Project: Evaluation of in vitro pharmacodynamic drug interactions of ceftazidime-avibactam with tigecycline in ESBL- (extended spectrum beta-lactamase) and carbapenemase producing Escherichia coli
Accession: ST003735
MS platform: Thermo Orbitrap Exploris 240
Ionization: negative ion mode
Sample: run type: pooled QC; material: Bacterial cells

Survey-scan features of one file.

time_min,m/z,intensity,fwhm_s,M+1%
16.83,173.9579,1.0e5,3,-
16.86,89.0245,5.2e5,3,-
16.87,273.8834,1.9e5,139,-
16.89,132.8682,3.1e5,3,-
16.89,237.9532,1.1e5,129,-
16.89,173.9579,1.1e5,3,-
16.90,89.0245,5.7e5,4,-
16.90,73.0296,3.8e5,3,-
16.92,83.0252,6.3e5,3,-
16.92,132.8681,3.3e5,4,-
16.93,61.0182,1.8e6,3,-
16.93,133.0145,1.6e6,11,-
16.93,179.0384,1.8e5,7,-
16.94,154.9476,2.3e5,70,-
16.94,117.9289,1.1e5,125,-
16.95,83.0252,6.3e5,10,-
16.95,65.0146,3.3e5,11,-
16.96,155.0020,9.3e5,6,-
16.97,173.9579,1.1e5,6,-
16.98,61.0182,1.7e6,9,-
16.98,313.9313,4.0e5,142,-
16.98,179.0384,1.9e5,5,-
16.98,314.9307,1.8e5,132,-
17.04,61.0182,1.8e6,3,-
17.04,155.0020,9.4e5,6,-
17.04,89.0245,5.5e5,5,-
17.04,196.9946,3.6e5,77,-
17.04,173.9579,1.0e5,6,-
17.05,141.0172,1.2e6,6,-
17.05,73.0296,3.9e5,3,-
17.08,73.0296,4.0e5,2,-
17.09,133.0145,1.5e6,12,-
17.10,173.9579,1.2e5,4,-
17.13,155.0020,9.2e5,6,-
17.13,116.9287,8.0e5,6,-
17.13,132.8681,3.4e5,5,-
17.15,83.0252,6.5e5,6,-
17.17,127.0015,2.2e5,31,-
17.17,391.9091,9.2e4,136,-
17.18,166.9840,2.3e5,173,-
17.18,179.0384,2.0e5,16,-
17.19,116.9287,7.6e5,19,-
17.19,156.9911,2.6e5,29,-
17.21,73.0296,4.1e5,12,-
17.21,256.9614,9.8e4,129,-
17.26,173.9579,1.3e5,9,-
17.29,133.0144,1.3e6,17,-
17.32,73.0296,4.1e5,12,-
17.34,83.0252,5.8e5,7,-
17.37,136.8634,8.9e4,11,-
17.38,141.0171,1.2e6,14,-
17.38,155.0020,9.6e5,12,-
17.38,179.0384,1.9e5,6,-
17.40,173.9579,1.1e5,7,-
17.42,258.8820,9.0e4,142,-
17.43,61.0182,1.7e6,3,-
17.44,83.0252,6.3e5,6,-
17.44,132.8680,3.3e5,2,-
17.45,179.0384,1.7e5,3,-
17.46,155.0020,9.4e5,3,-
17.46,173.9579,1.1e5,5,-
17.47,310.9024,8.6e4,113,-
17.50,136.8634,8.3e4,5,-
17.51,141.0171,1.2e6,3,-
17.51,155.0020,9.4e5,3,-
17.52,179.0384,1.8e5,5,-
17.53,61.0182,1.7e6,3,-
17.53,116.9287,6.9e5,12,-
17.58,83.0252,5.7e5,4,-
17.58,179.0384,1.8e5,7,-
17.59,133.0145,1.1e6,3,-
17.59,173.9579,1.2e5,12,-
17.61,174.9550,9.1e4,94,-
17.65,155.0020,9.6e5,8,-
17.67,232.9249,4.4e5,129,-
17.67,73.0297,3.6e5,3,-
17.69,201.0258,5.0e5,43,-
17.70,208.9348,9.6e5,90,-
17.70,155.0020,9.4e5,4,-
17.70,116.9287,6.8e5,3,-
17.71,141.0171,1.2e6,6,-
17.71,73.0296,4.2e5,6,-
17.72,172.9582,1.3e6,134,-
17.72,83.0252,6.2e5,19,-
17.72,154.9476,2.7e5,67,-
17.74,132.8681,2.8e5,4,-
17.74,156.9911,2.6e5,21,-
17.75,89.0245,5.9e5,19,-
17.79,155.0020,9.9e5,5,-
17.79,73.0296,4.1e5,4,-
17.79,165.0196,2.3e5,16,-
17.79,173.9579,1.0e5,11,-
17.80,141.0171,1.2e6,12,-
17.80,156.9911,2.5e5,15,-
17.87,61.0182,1.8e6,11,-
17.87,155.0020,9.5e5,8,-
17.88,132.8681,3.4e5,7,-
17.89,61.0183,1.6e6,4,-
17.91,116.9287,7.2e5,13,-
17.92,132.8681,3.9e5,4,-
17.92,91.0303,1.3e5,93,-
17.94,136.8634,1.0e5,26,-
17.95,83.0252,7.4e5,9,-
17.95,65.0146,4.0e5,54,-
17.96,116.9287,7.2e5,3,-
17.96,106.0412,4.9e5,5,-
17.97,73.0296,4.3e5,3,-
18.01,106.0412,6.1e5,7,-
18.01,167.8369,3.8e5,6,-
18.04,155.0020,9.5e5,6,-
18.06,65.0146,4.4e5,6,-
18.09,155.0020,9.3e5,5,-
18.10,61.0182,1.8e6,6,-
18.10,136.8634,1.5e5,9,-
18.16,155.0019,9.9e5,5,-
18.18,83.0252,7.6e5,5,-
18.18,179.0384,2.0e5,33,-
18.19,116.9287,8.5e5,13,-
18.21,136.8634,2.2e5,8,-
18.21,156.9911,1.9e5,17,-
18.22,106.0412,1.0e6,7,-
18.22,65.0146,5.4e5,5,-
18.24,116.9287,9.3e5,4,-
18.24,170.8335,9.9e4,33,-
18.25,155.0020,9.7e5,7,-
18.28,145.0522,1.2e5,5,-
18.29,194.8559,3.0e5,9,-
18.29,136.8634,2.3e5,6,-
18.32,83.0252,1.1e6,11,-
18.34,132.8680,9.6e5,19,-
18.35,116.9287,1.0e6,8,-
18.36,73.0296,5.5e5,25,-
18.40,106.0412,1.8e6,9,-
18.40,65.0146,7.8e5,5,-
18.41,155.0020,9.8e5,10,-
18.41,192.9116,2.6e5,63,-
18.42,123.9022,5.7e5,9,-
18.43,61.0182,2.0e6,14,-
18.45,83.0252,8.6e5,4,-
18.46,169.8369,1.5e5,3,-
18.47,136.8634,2.6e5,11,-
18.49,65.0146,9.0e5,7,-
18.49,131.0365,1.0e5,6,-
18.54,61.0182,2.0e6,7,-
18.56,198.0787,9.3e4,6,-
18.57,66.0098,1.3e5,3,-
18.57,90.0099,8.4e4,2,-
18.58,136.8634,3.1e5,9,-
18.59,195.9060,7.0e5,68,10
18.60,116.9287,1.1e6,17,-
18.60,83.0252,1.0e6,4,-
18.60,196.9029,1.1e5,41,-
18.63,141.0171,6.4e5,7,-
18.63,123.9023,5.6e5,39,-
18.67,107.0365,5.1e5,6,-
18.68,65.0146,2.1e6,7,-
18.68,136.8634,2.7e5,3,-
18.68,65.9986,2.1e5,7,-
18.68,66.0099,1.9e5,5,-
18.68,90.0099,1.7e5,3,-
18.68,131.0365,1.6e5,5,-
18.68,69.0095,1.0e5,6,-
18.68,108.0205,9.4e4,6,-
18.69,155.0020,9.7e5,9,-
18.70,61.0182,2.0e6,3,-
18.71,73.0296,6.0e5,20,-
18.73,141.0171,5.7e5,4,-
18.73,136.8634,2.6e5,6,-
18.73,85.9997,1.0e5,66,-
18.74,61.0182,2.0e6,4,-
18.80,61.0182,2.1e6,6,-
18.82,83.0252,2.1e6,3,-
18.82,90.0098,2.8e5,3,-
18.82,66.0098,2.5e5,3,-
18.82,131.0365,1.7e5,4,-
18.83,155.0020,9.7e5,4,-
18.86,73.0296,6.9e5,4,-
18.86,136.8634,2.6e5,4,-
18.87,83.0252,2.0e6,6,-
18.89,134.8949,4.1e5,70,-
18.89,136.8634,2.7e5,4,-
18.91,116.9287,1.1e6,9,-
18.91,73.0296,6.6e5,7,-
18.92,155.0020,9.0e5,9,-
18.93,131.0365,1.4e5,2,-
18.94,90.0099,1.3e5,2,-
18.95,61.0182,2.0e6,12,-
18.96,136.8634,2.6e5,6,-
18.99,131.0365,2.5e5,2,-
19.00,61.0182,2.0e6,4,-
19.05,155.0020,8.9e5,16,-
19.06,90.0099,2.1e5,2,-
19.09,136.8634,2.5e5,7,-
19.11,73.0296,6.9e5,14,-
19.11,67.0303,3.3e5,14,-
19.11,66.0099,2.8e5,3,-
19.11,90.0099,2.2e5,2,-
19.13,61.0182,2.0e6,7,-
19.15,254.8392,9.9e4,2,-
19.15,183.0679,9.1e4,6,-
19.15,252.8411,8.5e4,2,-
19.20,61.0182,2.0e6,3,-
19.20,83.0252,1.5e6,6,-
19.21,154.9428,2.9e5,4,-
19.21,66.0103,2.3e5,3,-
19.21,163.9086,2.3e5,4,-
19.21,203.8693,1.4e5,3,-
19.21,156.9409,1.3e5,8,-
19.21,187.0628,1.2e5,6,-
19.21,254.8392,1.0e5,3,-
19.21,252.8412,1.0e5,4,-
19.21,201.0785,8.8e4,4,-
19.21,237.0898,8.3e4,5,-
19.23,61.0182,2.0e6,3,-
19.23,109.0409,1.1e6,4,-
19.23,91.0303,9.9e5,4,-
19.23,107.0365,7.3e5,4,-
19.23,145.0523,6.6e5,3,-
19.23,68.0143,5.9e5,13,-
19.23,132.0570,5.3e5,4,9
19.23,130.0413,4.4e5,4,-
19.23,107.0446,4.3e5,4,-
19.23,131.0365,3.5e5,4,-
19.23,118.0413,3.2e5,4,-
19.23,133.0522,3.1e5,4,-
19.23,148.0519,2.6e5,4,-
19.23,105.0460,2.3e5,4,-
19.23,122.0362,2.2e5,4,-
19.23,110.0362,2.1e5,4,-
19.23,116.0256,2.1e5,4,-
19.23,107.0253,1.8e5,4,-
19.23,144.0570,1.6e5,4,-
19.23,104.0256,1.5e5,4,-
19.23,134.0726,1.5e5,4,-
19.23,96.0569,1.4e5,4,-
19.23,108.0569,1.2e5,4,-
19.23,169.0523,9.2e4,4,-
19.24,66.0099,3.4e5,3,-
19.24,194.9489,2.3e5,5,-
19.24,196.9471,9.0e4,6,-
19.25,65.9986,2.8e5,6,-
19.25,90.0099,2.7e5,3,-
19.25,108.0205,1.2e5,6,-
19.28,123.9023,5.3e5,16,-
19.33,83.0252,1.9e6,2,4
19.33,61.0183,1.8e6,3,-
19.34,68.0143,4.6e5,6,-
19.34,133.0522,2.2e5,4,-
19.34,65.9986,2.2e5,3,-
19.34,190.0738,8.9e4,3,-
19.35,61.0182,2.0e6,10,-
19.35,90.0099,4.3e5,3,-
19.35,124.0518,3.6e5,6,-
19.35,66.0099,3.4e5,4,-
19.35,131.0365,2.4e5,4,-
19.35,69.0095,1.7e5,5,-
19.35,108.0205,1.6e5,6,-
19.35,184.0631,1.1e5,9,-
19.35,137.0359,9.7e4,7,-
19.36,155.0020,9.1e5,9,-
19.37,73.0296,7.1e5,4,-
19.38,136.8634,2.5e5,4,-
19.40,61.9885,2.0e6,4,-
19.40,91.0303,1.4e6,2,5
19.40,109.0409,1.3e6,2,4
19.40,107.0365,9.8e5,2,-
19.40,145.0523,8.6e5,2,-
19.40,132.0570,8.1e5,2,-
19.40,68.0143,7.4e5,4,-
19.40,92.0256,7.3e5,2,-
19.40,130.0413,6.3e5,2,-
19.40,114.9365,6.2e5,2,-
19.40,120.0570,5.1e5,2,-
19.40,157.0523,4.7e5,2,10
19.40,118.0413,4.6e5,2,-
19.40,159.0679,4.5e5,2,9
19.40,105.0460,4.2e5,2,-
19.40,82.0300,3.8e5,2,-
19.40,186.0788,3.5e5,7,12
19.40,134.0362,3.4e5,2,-
19.40,148.0519,3.3e5,2,-
19.40,90.0099,3.1e5,2,-
19.40,136.0519,2.9e5,2,-
19.40,147.0679,2.8e5,2,-
19.40,123.0566,2.8e5,2,-
19.40,65.9986,2.7e5,4,-
19.40,116.9347,2.7e5,2,-
19.40,121.0522,2.7e5,2,-
19.40,150.0676,2.7e5,2,-
19.40,110.0362,2.5e5,2,-
19.40,122.0362,2.5e5,2,-
19.40,138.0675,2.4e5,2,-
19.40,134.0726,2.3e5,2,-
19.40,116.0256,2.2e5,2,-
19.40,144.0570,2.1e5,2,-
19.40,96.0569,2.1e5,2,-
19.40,173.0835,2.1e5,7,-
19.40,104.0256,2.0e5,6,-
19.40,146.0726,1.7e5,3,-
19.40,161.0835,1.6e5,2,-
19.40,108.0569,1.6e5,2,-
19.40,162.0676,1.5e5,6,-
19.40,149.0472,1.3e5,3,-
19.40,81.0459,1.1e5,2,-
19.40,121.0410,9.9e4,2,-
19.40,158.0476,9.8e4,2,-
19.40,188.0945,9.8e4,5,-
19.40,160.0632,9.3e4,7,-
19.40,115.0515,9.2e4,2,-
19.40,156.0570,9.0e4,2,-
19.40,117.0209,8.9e4,7,-
19.43,155.0020,9.4e5,17,-
19.43,189.0785,1.6e5,7,-
19.43,210.0788,1.4e5,6,-
19.43,237.0897,9.3e4,7,-
19.43,239.1053,9.1e4,6,-
19.46,104.0256,1.2e5,14,-
19.47,131.0365,3.0e5,11,-
19.49,61.0182,2.0e6,9,-
19.51,90.0099,3.8e5,6,-
19.53,73.0296,7.8e5,11,-
19.55,194.9488,2.6e5,4,-
19.55,243.8754,1.3e5,4,-
19.55,196.9470,1.3e5,4,-
19.55,245.8736,9.2e4,4,-
19.55,233.9850,8.5e4,4,-
19.57,83.0252,1.9e6,5,-
19.60,213.0897,1.8e5,3,-
19.60,156.9409,1.7e5,5,-
19.60,275.0115,1.4e5,4,-
19.61,61.0182,1.9e6,4,-
19.61,123.9023,5.1e5,7,-
19.61,183.0679,1.2e5,3,-
19.61,254.8392,1.0e5,6,-
19.61,252.8413,9.2e4,3,-
19.64,73.0296,7.8e5,6,-
19.66,154.9427,3.3e5,4,-
19.66,203.8692,2.7e5,4,-
19.66,205.8674,2.4e5,4,-
19.66,156.9409,1.5e5,4,-
19.66,243.8754,1.4e5,6,-
19.66,283.9067,1.0e5,6,-
19.67,194.9488,1.7e5,3,-
19.67,252.8411,1.6e5,4,-
19.67,254.8393,1.4e5,4,-
19.67,285.9049,8.6e4,4,-
19.68,83.0252,1.6e6,4,-
19.69,61.0182,2.0e6,7,-
19.69,196.9722,6.0e5,4,5
19.69,171.0679,4.5e5,7,-
19.69,198.0787,1.8e5,7,-
19.69,172.0631,1.8e5,7,-
19.69,213.0897,1.6e5,7,-
19.69,177.0784,1.4e5,8,-
19.69,185.0836,1.3e5,6,-
19.69,162.0675,1.3e5,8,-
19.69,225.0897,1.3e5,8,-
19.69,212.0945,1.3e5,6,-
19.69,210.0788,1.2e5,7,-
19.69,206.9329,1.2e5,6,-
19.69,314.7292,1.2e5,3,-
19.69,312.7316,1.1e5,5,-
19.69,233.9849,9.5e4,4,-
19.69,195.9691,9.3e4,8,-
19.69,202.0737,8.7e4,8,-
19.69,237.0896,8.7e4,6,-
19.70,132.0569,5.0e5,4,-
19.72,109.0409,1.1e6,5,4
19.72,145.0522,7.1e5,3,7
19.72,107.0365,6.8e5,4,-
19.72,130.0413,4.7e5,4,-
19.72,157.0522,4.7e5,7,10
19.72,120.0569,4.4e5,5,-
19.72,133.0522,3.8e5,6,-
19.72,118.0413,3.8e5,4,-
19.72,186.0788,3.7e5,6,8
19.72,163.0628,3.4e5,6,-
19.72,131.0365,3.3e5,6,-
19.72,105.0460,2.6e5,7,-
19.72,138.0675,2.1e5,3,-
19.72,144.0570,2.0e5,5,-
19.72,122.0362,1.8e5,9,-
19.72,116.0256,1.8e5,8,-
19.72,161.0835,1.4e5,6,-
19.72,200.0944,1.4e5,7,-
19.72,104.0256,1.3e5,8,-
19.72,96.0568,1.3e5,7,-
19.72,146.0726,1.2e5,7,-
19.72,149.0471,1.1e5,5,-
19.75,66.0099,5.4e5,3,-
19.75,67.0303,5.0e5,9,-
19.75,90.0099,4.6e5,3,-
19.75,93.0095,1.6e5,4,-
19.75,108.0205,1.6e5,8,-
19.76,116.9347,2.5e5,9,-
19.76,205.8674,1.6e5,3,-
19.76,252.8411,1.2e5,3,-
19.83,254.8392,1.4e5,6,-
19.84,155.0020,8.7e5,7,-
19.87,61.0182,2.0e6,12,-
19.87,136.8634,2.6e5,26,-
19.88,61.0182,1.9e6,5,-
19.89,90.0099,4.3e5,2,-
